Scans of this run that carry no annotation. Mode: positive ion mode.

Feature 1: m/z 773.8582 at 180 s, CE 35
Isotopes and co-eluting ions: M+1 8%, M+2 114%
```text
59.0160, 80
59.9851, 82
66.9272, 94
112.8959, 128
170.9002, 91
186.8291, 999
188.8264, 416
239.8324, 731
241.8297, 603
292.8357, 248
294.8328, 181
298.8658, 87
345.8382, 196
347.8361, 422
349.8336, 177
398.8433, 344
400.8397, 512
402.8371, 295
651.4235, 103
676.9858, 106
```

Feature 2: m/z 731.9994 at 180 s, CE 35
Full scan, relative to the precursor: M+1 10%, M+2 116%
```text
63.9686, 171
91.9668, 462
93.9641, 218
108.9935, 857
197.9732, 366
199.9701, 360
303.9803, 553
305.9774, 999
307.9747, 460
311.1831, 174
356.9851, 216
358.9814, 917
360.9779, 226
482.5181, 199
```

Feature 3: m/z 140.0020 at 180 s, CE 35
```text
52.6818, 643
52.6973, 659
58.9692, 637
69.0340, 999
92.5450, 633
126.4250, 694
135.2129, 688
```

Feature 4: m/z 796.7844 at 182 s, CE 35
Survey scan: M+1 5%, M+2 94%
```text
55.9776, 46
57.8948, 43
112.8961, 109
120.0533, 43
172.9412, 44
189.0101, 45
241.9644, 50
260.7618, 619
262.7591, 999
264.7569, 287
313.7656, 83
315.7623, 186
317.7604, 135
366.7688, 70
368.7659, 196
370.7631, 153
421.7697, 294
423.7667, 281
425.7637, 58
468.3927, 49
528.2656, 54
617.2118, 50
```

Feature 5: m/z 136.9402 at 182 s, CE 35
```text
53.9956, 751
77.8823, 636
81.0702, 965
83.0351, 685
110.0355, 999
```

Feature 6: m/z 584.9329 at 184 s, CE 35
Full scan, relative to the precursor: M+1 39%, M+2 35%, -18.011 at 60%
```text
138.1316, 843
161.9076, 863
234.1972, 979
269.3257, 878
354.9337, 999
494.9865, 905
542.1828, 998
549.4918, 840
```

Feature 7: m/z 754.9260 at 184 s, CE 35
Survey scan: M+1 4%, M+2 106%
```text
50.0551, 138
63.0068, 122
112.8963, 848
114.8933, 228
129.9229, 999
131.9201, 302
167.8970, 184
218.9032, 455
220.9001, 518
222.1938, 147
273.9030, 232
324.9099, 227
326.9063, 528
328.9042, 489
379.9109, 566
381.9069, 499
543.1856, 151
629.7582, 145
705.0450, 142
```

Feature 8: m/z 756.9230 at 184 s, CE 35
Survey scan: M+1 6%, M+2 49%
```text
52.8941, 172
63.8861, 167
78.9101, 185
112.8963, 900
114.8937, 347
129.9230, 999
131.9203, 445
134.9473, 158
136.9447, 165
200.0013, 186
218.9027, 317
220.9005, 713
222.8974, 203
326.9064, 383
328.9038, 595
330.9036, 208
379.9113, 261
381.9075, 392
383.9046, 345
582.6498, 212
684.5237, 206
```

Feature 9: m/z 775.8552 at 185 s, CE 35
```text
62.0607, 88
91.0933, 83
112.8961, 116
132.8788, 86
186.8289, 999
188.8263, 622
239.7538, 99
239.8323, 521
241.8297, 705
243.8273, 289
292.8360, 156
294.8331, 227
304.3573, 92
345.8396, 128
347.8362, 502
349.8338, 297
375.9358, 92
400.8401, 480
402.8371, 431
417.4612, 87
481.1605, 98
508.1153, 88
```

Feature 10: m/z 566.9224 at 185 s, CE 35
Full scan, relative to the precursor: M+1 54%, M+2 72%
```text
58.0883, 576
67.9604, 579
94.0470, 596
112.8961, 999
118.0902, 584
218.2181, 713
266.0722, 748
288.8248, 667
561.9191, 739
```

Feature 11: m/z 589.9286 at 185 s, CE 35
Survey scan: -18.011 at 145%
```text
50.9269, 696
92.8693, 840
123.1271, 742
402.1838, 794
453.1835, 999
549.1586, 785
584.1627, 954
```

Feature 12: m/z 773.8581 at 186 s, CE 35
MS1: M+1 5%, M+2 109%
```text
60.0867, 141
112.0511, 223
112.8959, 139
153.9148, 119
162.0706, 135
168.7942, 140
186.8288, 999
188.8263, 714
199.8469, 118
230.1341, 149
239.8323, 694
241.8293, 613
292.8353, 253
294.8326, 195
303.7280, 119
345.8394, 191
347.8362, 443
398.2428, 160
398.8413, 227
400.8408, 828
402.8380, 224
412.4637, 150
```

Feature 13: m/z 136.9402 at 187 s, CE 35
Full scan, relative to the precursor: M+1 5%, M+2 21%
```text
81.0703, 553
112.0490, 418
119.0355, 999
```

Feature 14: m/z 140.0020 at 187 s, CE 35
```text
56.7956, 886
65.1261, 866
72.3635, 999
83.5195, 980
84.8183, 769
116.7592, 862
133.2977, 852
```

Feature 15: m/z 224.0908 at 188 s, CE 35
```text
95.0246, 44
112.0511, 999
113.0479, 171
113.0543, 706
```

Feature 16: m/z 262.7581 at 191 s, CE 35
```text
58.0735, 80
59.0494, 170
71.0049, 73
112.8963, 999
114.8935, 552
122.1169, 71
152.0634, 76
189.8317, 76
```

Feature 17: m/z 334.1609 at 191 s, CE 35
```text
59.0608, 628
112.8963, 999
178.0206, 69
194.9675, 77
```

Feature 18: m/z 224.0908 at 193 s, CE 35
```text
112.0511, 999
113.0479, 164
113.0543, 636
```

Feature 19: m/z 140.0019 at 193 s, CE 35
```text
51.8219, 840
56.5376, 867
61.2536, 855
68.3630, 909
71.5970, 942
113.8248, 796
121.5930, 806
124.7873, 999
```

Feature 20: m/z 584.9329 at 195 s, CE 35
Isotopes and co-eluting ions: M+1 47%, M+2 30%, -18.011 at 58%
```text
98.0367, 973
173.9033, 989
330.0167, 999
429.9389, 945
```

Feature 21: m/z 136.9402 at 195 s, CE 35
```text
81.0703, 970
119.0357, 999
```

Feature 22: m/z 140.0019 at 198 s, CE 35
```text
50.0391, 674
58.9283, 658
69.0338, 999
93.9112, 729
95.1135, 775
110.0177, 706
122.9922, 739
```

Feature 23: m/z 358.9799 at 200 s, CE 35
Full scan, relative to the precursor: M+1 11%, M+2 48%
```text
54.9446, 81
57.9165, 94
62.0794, 90
72.0811, 113
88.0221, 452
100.0385, 85
101.9762, 85
112.8962, 105
113.9510, 84
116.0533, 999
223.9036, 98
229.9738, 151
247.1223, 79
306.0367, 90
358.9809, 468
```

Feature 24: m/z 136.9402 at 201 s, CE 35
```text
55.0294, 518
56.9608, 253
81.0702, 561
82.0402, 286
94.0403, 433
110.0354, 999
119.0356, 924
```

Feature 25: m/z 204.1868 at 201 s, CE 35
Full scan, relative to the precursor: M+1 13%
```text
62.0603, 230
83.8850, 138
101.0424, 138
102.0918, 219
103.0949, 281
161.0148, 136
204.1872, 999
```

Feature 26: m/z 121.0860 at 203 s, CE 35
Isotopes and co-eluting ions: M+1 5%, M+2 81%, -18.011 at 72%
```text
73.6920, 633
74.0550, 641
80.0500, 999
81.4940, 650
84.4635, 629
99.5734, 780
```

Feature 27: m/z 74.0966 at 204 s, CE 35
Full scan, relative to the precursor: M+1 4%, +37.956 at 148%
```text
74.0969, 999
74.5074, 75
```

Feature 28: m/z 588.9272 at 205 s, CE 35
```text
53.0032, 475
72.0487, 415
100.1307, 413
112.8961, 999
114.8932, 434
148.9917, 419
252.0378, 393
281.8893, 449
339.7796, 466
519.0248, 530
```

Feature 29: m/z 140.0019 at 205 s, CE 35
```text
69.0339, 999
69.8995, 537
81.0012, 516
82.9356, 540
87.0355, 541
```

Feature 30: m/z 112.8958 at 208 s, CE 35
```text
69.0453, 372
70.9094, 294
71.9865, 303
95.0244, 929
102.9236, 271
110.0822, 271
112.8962, 999
```

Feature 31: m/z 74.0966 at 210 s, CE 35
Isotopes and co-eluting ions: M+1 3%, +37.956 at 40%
```text
51.0151, 68
74.0969, 999
```

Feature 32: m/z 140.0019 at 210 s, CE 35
```text
68.0350, 619
69.0338, 999
104.0480, 688
127.0105, 614
```

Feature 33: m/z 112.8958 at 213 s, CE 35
```text
50.8058, 276
68.4790, 280
91.5670, 273
112.8960, 999
```

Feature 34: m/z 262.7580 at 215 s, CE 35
```text
59.0495, 238
112.8964, 999
114.8937, 549
222.9642, 64
230.8882, 72
```

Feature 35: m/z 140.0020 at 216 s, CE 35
```text
58.9360, 809
69.0337, 999
74.9954, 759
106.8687, 903
```

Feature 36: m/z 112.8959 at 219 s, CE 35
```text
52.1793, 264
63.8181, 280
72.3747, 264
83.2010, 272
95.0244, 325
99.7115, 325
112.8961, 999
```

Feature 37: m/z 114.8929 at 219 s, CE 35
```text
55.0182, 461
55.0545, 707
69.0702, 976
74.0967, 327
79.0546, 999
96.0811, 778
```

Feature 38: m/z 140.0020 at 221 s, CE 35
```text
54.6631, 797
56.6413, 999
58.1264, 792
65.3938, 835
69.0338, 812
70.7934, 831
77.8500, 833
103.9351, 983
128.6391, 995
```

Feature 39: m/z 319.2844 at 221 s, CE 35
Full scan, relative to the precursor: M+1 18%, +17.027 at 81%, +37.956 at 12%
```text
59.0494, 183
61.9718, 214
68.0838, 167
112.8963, 999
149.9760, 241
150.0000, 236
225.0807, 218
```

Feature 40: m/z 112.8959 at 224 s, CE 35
```text
53.6347, 307
54.0868, 307
62.8257, 338
65.0048, 392
88.6950, 344
106.2650, 353
112.8961, 999
```

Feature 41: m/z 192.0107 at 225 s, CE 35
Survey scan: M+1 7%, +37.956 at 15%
```text
53.6299, 932
58.3162, 815
65.3588, 972
72.3797, 999
80.8172, 937
82.3895, 902
88.8363, 915
91.3862, 933
99.4720, 930
101.6878, 870
```

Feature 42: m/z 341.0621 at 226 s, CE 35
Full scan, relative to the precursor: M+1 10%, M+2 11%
```text
75.9517, 89
114.8936, 227
190.0134, 999
269.3223, 105
270.7512, 97
299.2518, 92
310.8148, 105
```

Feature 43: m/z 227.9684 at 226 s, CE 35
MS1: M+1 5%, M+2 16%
```text
51.6703, 741
52.1632, 764
65.8449, 801
79.7433, 999
80.8278, 848
81.5691, 705
96.7053, 798
152.5148, 829
167.5300, 835
```

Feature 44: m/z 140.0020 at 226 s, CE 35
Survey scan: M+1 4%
```text
56.9904, 974
57.2428, 873
68.5029, 886
79.9872, 765
83.5494, 822
95.3219, 894
110.6890, 999
```

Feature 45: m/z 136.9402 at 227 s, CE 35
```text
59.0123, 541
70.0923, 669
77.0488, 540
79.9106, 479
81.0702, 763
110.0353, 757
115.9785, 509
116.9885, 548
119.0355, 999
122.0843, 510
129.1385, 557
```

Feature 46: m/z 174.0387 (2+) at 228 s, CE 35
```text
54.1348, 151
82.8019, 136
86.7950, 158
91.9060, 167
99.3768, 136
100.0761, 400
120.3792, 180
132.0813, 201
162.4644, 137
174.0395, 999
193.4037, 151
210.5548, 148
315.1516, 152
```

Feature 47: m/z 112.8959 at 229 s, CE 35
```text
51.3349, 410
54.8615, 456
62.0528, 476
75.2710, 400
75.6602, 417
83.5835, 403
85.6947, 422
91.8058, 416
112.8962, 999
```

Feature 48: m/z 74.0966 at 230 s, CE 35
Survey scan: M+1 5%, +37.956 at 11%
```text
74.0969, 999
```

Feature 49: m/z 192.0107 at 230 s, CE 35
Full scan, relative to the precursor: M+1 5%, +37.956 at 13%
```text
91.0546, 999
135.9124, 673
146.9915, 695
```

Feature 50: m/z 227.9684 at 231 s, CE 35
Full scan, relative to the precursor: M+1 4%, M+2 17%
```text
139.0660, 990
190.8817, 926
211.8093, 999
```

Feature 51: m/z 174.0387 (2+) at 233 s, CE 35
```text
54.8619, 164
62.7107, 173
78.5778, 166
100.0760, 373
119.2684, 162
132.0810, 260
174.0393, 999
220.9497, 160
228.5658, 158
284.5240, 156
286.9711, 157
```

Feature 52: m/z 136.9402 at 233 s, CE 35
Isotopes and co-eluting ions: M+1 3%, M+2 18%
```text
51.9865, 425
81.0701, 558
95.0547, 460
119.0357, 999
131.0904, 506
```

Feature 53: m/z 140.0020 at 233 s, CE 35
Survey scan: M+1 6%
```text
52.9411, 567
55.9009, 562
69.0337, 999
75.9935, 632
```

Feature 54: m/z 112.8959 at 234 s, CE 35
```text
77.3198, 306
78.3864, 296
92.6522, 326
97.6405, 320
112.8961, 999
```

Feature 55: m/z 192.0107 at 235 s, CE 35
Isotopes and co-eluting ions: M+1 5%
```text
65.0439, 793
91.0546, 999
117.0779, 751
144.1546, 695
144.9108, 718
149.9790, 747
```

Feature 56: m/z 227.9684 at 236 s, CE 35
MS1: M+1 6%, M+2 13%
```text
60.1573, 342
62.6214, 378
63.8814, 354
64.8619, 379
70.0811, 433
86.9259, 357
89.8058, 347
91.2173, 366
100.2125, 372
127.2344, 362
136.7942, 364
141.7889, 396
151.3871, 369
152.3789, 343
173.2935, 405
173.5342, 999
```

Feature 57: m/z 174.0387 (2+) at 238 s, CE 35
```text
53.0843, 235
53.4452, 194
63.6589, 234
65.5589, 251
79.6377, 240
80.4506, 247
94.3551, 242
100.0764, 484
120.2257, 215
142.0757, 256
147.3224, 225
174.0392, 999
178.3436, 205
260.5523, 238
335.7826, 225
```

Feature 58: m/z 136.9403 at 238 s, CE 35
```text
62.9152, 380
81.0703, 591
92.0250, 423
119.0357, 999
```

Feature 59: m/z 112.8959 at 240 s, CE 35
```text
53.3297, 295
53.5150, 282
57.6172, 304
61.1483, 279
66.6509, 339
69.1635, 298
112.8961, 999
```

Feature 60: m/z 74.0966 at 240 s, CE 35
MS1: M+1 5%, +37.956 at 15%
```text
62.9957, 64
74.0969, 999
```

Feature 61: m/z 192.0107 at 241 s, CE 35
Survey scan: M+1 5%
```text
85.1020, 752
91.0545, 596
145.8782, 662
149.9715, 638
149.9785, 999
172.1946, 751
```

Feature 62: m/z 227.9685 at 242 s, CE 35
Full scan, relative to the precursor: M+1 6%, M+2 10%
```text
58.9242, 885
68.0059, 961
96.0825, 840
110.9707, 826
143.0104, 999
187.9390, 918
```

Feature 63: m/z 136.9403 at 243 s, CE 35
```text
51.9947, 574
57.9970, 469
62.8838, 490
94.0406, 590
109.9996, 480
119.0359, 999
129.9483, 474
```

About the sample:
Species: Vibrio cholerae
MS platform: Thermo Fusion Orbitrap
Material: bacterial cells
Method: hilic pos
Strain: N16961 background
Run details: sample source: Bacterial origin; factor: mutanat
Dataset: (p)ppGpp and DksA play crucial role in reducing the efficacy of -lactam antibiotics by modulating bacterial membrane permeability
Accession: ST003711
